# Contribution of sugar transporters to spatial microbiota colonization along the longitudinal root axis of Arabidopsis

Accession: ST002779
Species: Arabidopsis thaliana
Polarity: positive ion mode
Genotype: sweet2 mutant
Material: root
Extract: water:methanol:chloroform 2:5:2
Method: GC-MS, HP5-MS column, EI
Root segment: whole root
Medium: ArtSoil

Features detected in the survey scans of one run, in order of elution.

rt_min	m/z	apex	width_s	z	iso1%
18.02	245.0	2.4e3	2	-	-
18.02	267.1	2.1e3	2	-	-
18.02	417.1	2.8e3	2	1	43
18.02	205.0	2.4e3	5	-	-
18.05	299.0	8.9e3	2	1	29
18.05	387.1	6.7e3	2	1	38
18.05	247.0	3.2e3	2	1	22
18.05	357.1	2.3e3	2	1	36
18.05	315.1	3.5e3	3	1	29
18.05	157.0	1.7e3	2	-	-
18.08	155.1	1.6e3	2	-	-
18.09	71.1	4.7e3	3	-	-
18.09	85.1	3.6e3	2	-	-
18.09	113.0	2.1e3	3	-	-
18.09	99.0	1.6e3	3	-	-
18.09	83.0	1.5e3	2	-	-
18.17	375.1	2.2e3	2	1	32
18.17	204.1	7.4e3	2	-	-
18.18	292.1	2.7e3	2	1	27
18.18	219.0	2.3e3	2	-	-
18.18	342.2	1.8e3	1	-	-
18.18	305.1	2.0e3	2	-	-
18.21	239.1	3.5e3	2	1	28
18.23	282.0	7.2e3	2	-	-
18.23	295.1	6.1e3	2	-	-
18.23	265.0	2.3e3	2	-	-
18.23	296.1	2.1e3	2	-	-
18.24	341.0	6.7e3	2	1	30
18.24	431.1	6.5e3	2	1	31
18.24	283.0	4.6e3	2	1	25
18.24	267.0	4.0e3	2	-	-
18.24	415.0	3.2e3	2	1	45
18.24	326.9	2.5e3	2	-	-
18.24	343.0	2.1e3	2	1	37
18.24	503.1	9.4e3	2	1	46
18.24	505.1	3.8e3	2	-	-
18.24	325.0	2.3e3	2	1	35
18.24	433.1	2.1e3	2	1	31
18.24	279.0	1.9e3	2	-	-
18.24	145.0	1.5e3	2	-	-
